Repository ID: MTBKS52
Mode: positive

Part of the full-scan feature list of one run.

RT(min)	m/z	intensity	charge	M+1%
17.44	792.563	5.4e2	1	53
17.44	806.578	1.2e2	1	43
17.44	814.506	9.2e1	-	-
17.44	865.508	8.0e1	1	45
17.44	692.414	6.9e1	-	-
17.44	638.649	6.7e1	-	-
17.45	771.469	2.8e2	1	42
17.45	731.434	1.9e2	1	51
17.45	753.412	9.5e1	-	-
17.45	800.524	8.4e1	-	-
17.45	766.511	7.6e1	-	-
17.45	646.623	6.6e1	-	-
17.45	754.405	5.2e1	-	-
17.46	607.594	5.3e1	-	-
17.47	552.547	6.9e1	-	-
17.47	635.620	5.0e1	-	-
17.48	610.627	6.4e1	-	-
17.48	658.622	5.1e1	-	-
17.50	624.640	6.9e1	-	-
17.50	602.562	5.9e1	-	-
17.50	630.585	6.0e1	-	-
17.50	674.648	5.7e1	-	-
17.50	631.590	5.7e1	-	-
17.50	589.535	5.3e1	-	-
17.50	560.511	5.0e1	-	-
17.51	621.611	6.0e1	-	-
17.51	550.526	5.2e1	-	-
17.52	582.592	7.1e1	-	-
17.52	568.576	6.3e1	-	-
17.52	182.192	5.8e1	-	-
17.52	619.591	5.7e1	-	-
17.53	566.564	7.3e1	-	-
17.53	676.665	6.4e1	-	-
17.53	598.609	5.3e1	-	-
17.54	590.563	6.7e1	-	-
17.56	596.605	6.5e1	-	-
17.56	579.565	6.0e1	-	-
17.57	540.546	5.5e1	-	-
17.58	631.596	5.0e1	-	-
17.59	646.615	6.2e1	-	-
17.59	401.291	5.1e1	-	-
17.60	105.958	6.4e1	-	-
17.61	226.957	7.3e1	-	-
17.61	662.649	6.4e1	-	-
17.62	666.671	5.9e1	-	-
17.62	265.967	5.6e1	-	-
17.62	688.654	5.4e1	-	-
17.63	636.629	7.4e1	-	-
17.63	590.564	6.1e1	-	-
17.64	676.660	6.1e1	-	-
17.64	158.967	5.3e1	-	-
17.65	618.593	8.7e1	-	-
17.65	649.639	5.7e1	-	-
17.66	664.668	7.6e1	-	-
17.66	660.635	6.6e1	-	-
17.67	580.575	8.1e1	-	-
17.67	658.614	5.7e1	-	-
17.67	617.562	5.3e1	-	-
17.67	690.668	5.2e1	-	-
17.68	604.570	7.6e1	-	-
17.68	636.637	7.5e1	-	-
17.68	610.615	6.5e1	-	-
17.68	596.613	6.1e1	-	-
17.68	644.612	5.8e1	-	-
17.68	581.580	5.8e1	-	-
17.69	620.610	9.1e1	-	-
17.69	594.594	8.5e1	-	-
17.69	576.548	6.4e1	-	-
17.69	552.549	6.0e1	-	-
17.69	548.516	5.9e1	-	-
17.69	633.608	5.7e1	-	-
17.69	631.587	5.1e1	-	-
17.70	648.634	7.3e1	-	-
17.70	607.588	6.2e1	-	-
17.71	590.557	7.4e1	-	-
17.71	596.604	7.3e1	-	-
17.71	566.557	7.1e1	-	-
17.71	554.564	6.6e1	-	-
17.71	540.551	5.3e1	-	-
17.71	536.518	5.0e1	-	-
17.72	592.578	8.3e1	-	-
17.72	608.605	8.3e1	-	-
17.72	629.576	5.3e1	-	-
17.72	646.625	6.7e1	-	-
17.72	579.557	5.8e1	-	-
17.72	616.575	5.8e1	-	-
17.72	652.662	5.3e1	-	-
17.73	596.611	5.7e1	-	-
17.73	581.571	5.7e1	-	-
17.73	658.623	5.6e1	-	-
17.73	674.650	5.2e1	1	70
17.74	622.625	8.6e1	-	-
17.74	578.563	8.1e1	-	-
17.74	662.648	7.9e1	-	-
17.74	593.574	7.4e1	-	-
17.74	595.594	6.2e1	-	-
17.74	603.563	5.5e1	-	-
17.75	610.625	6.8e1	-	-
17.75	591.561	6.2e1	-	-
17.75	538.530	5.9e1	-	-
17.75	623.619	5.7e1	-	-
17.76	621.615	5.4e1	-	-
17.77	619.585	6.9e1	-	-
17.77	564.549	6.9e1	-	-
17.77	630.584	5.6e1	-	-
17.77	577.544	5.3e1	-	-
17.77	562.538	5.0e1	-	-
17.77	566.568	7.7e1	-	-
17.77	582.591	7.5e1	-	-
17.77	617.574	6.0e1	-	-
17.77	603.552	5.3e1	-	-
17.78	607.595	7.0e1	-	-
17.79	144.982	4.5e2	-	-
17.79	146.983	2.5e2	-	-
17.79	103.958	1.5e2	-	-
17.79	633.609	5.2e1	-	-
17.81	490.816	9.3e2	1	28
17.81	449.793	5.7e2	-	-
17.81	494.810	3.5e2	-	-
17.81	486.823	2.9e2	1	45
17.81	447.798	1.5e2	-	-
17.81	484.832	6.5e1	-	-
17.82	149.956	3.6e2	-	-
17.82	182.971	2.5e2	-	-
17.82	102.510	9.9e1	-	-
17.82	190.983	8.5e1	-	-
17.82	445.805	8.1e1	-	-
17.82	117.964	6.7e1	-	-
17.82	312.895	6.4e1	-	-
17.83	284.912	8.7e1	-	-
17.83	144.985	7.2e1	-	-
17.83	154.969	6.4e1	-	-
17.83	256.914	5.3e1	-	-
17.83	243.888	1.7e2	-	-
17.83	421.792	9.1e1	-	-
17.83	358.810	5.1e1	-	-
17.84	241.885	4.3e2	-	-
17.84	270.893	7.9e1	-	-
17.87	242.890	1.1e2	-	-
17.87	213.891	8.2e1	-	-
17.87	239.896	6.1e1	-	-
17.87	341.812	5.3e1	-	-
17.87	253.908	5.1e1	-	-
17.88	172.959	9.5e1	1	22
17.88	313.820	7.5e1	-	-
17.88	254.917	6.7e1	-	-
17.88	353.842	5.1e1	-	-
17.89	131.933	9.7e1	-	-
17.91	158.962	5.2e2	-	-
17.93	110.019	2.1e2	-	-
17.93	169.983	6.2e1	-	-
17.94	169.981	6.2e1	-	-
17.94	128.954	1.9e2	-	-
17.94	154.992	1.7e2	-	-
17.95	130.968	2.6e2	-	-
17.95	303.887	8.5e1	-	-
17.95	159.968	7.2e1	-	-
17.96	171.996	5.7e1	-	-
17.97	147.971	8.2e1	-	-
17.99	114.970	7.1e1	-	-
18.00	182.986	1.8e2	-	-
18.01	113.962	6.0e2	-	-
18.02	159.971	7.5e1	-	-
18.02	275.895	5.9e1	-	-
18.03	111.977	1.1e2	-	-
18.04	258.888	1.6e2	-	-
18.05	408.790	7.7e1	-	-
18.05	453.783	6.1e1	-	-
18.08	363.789	6.0e1	-	-
18.09	258.889	1.5e2	-	-
18.10	141.958	6.0e2	-	-
18.10	287.892	1.1e2	-	-
18.16	111.972	7.4e1	-	-
18.16	142.965	6.9e1	-	-
18.17	139.967	7.2e1	-	-
18.18	114.970	5.8e1	-	-
18.20	363.792	5.1e1	-	-
18.25	182.985	7.4e1	-	-
18.28	186.961	6.3e1	-	-
18.75	118.945	6.7e1	-	-
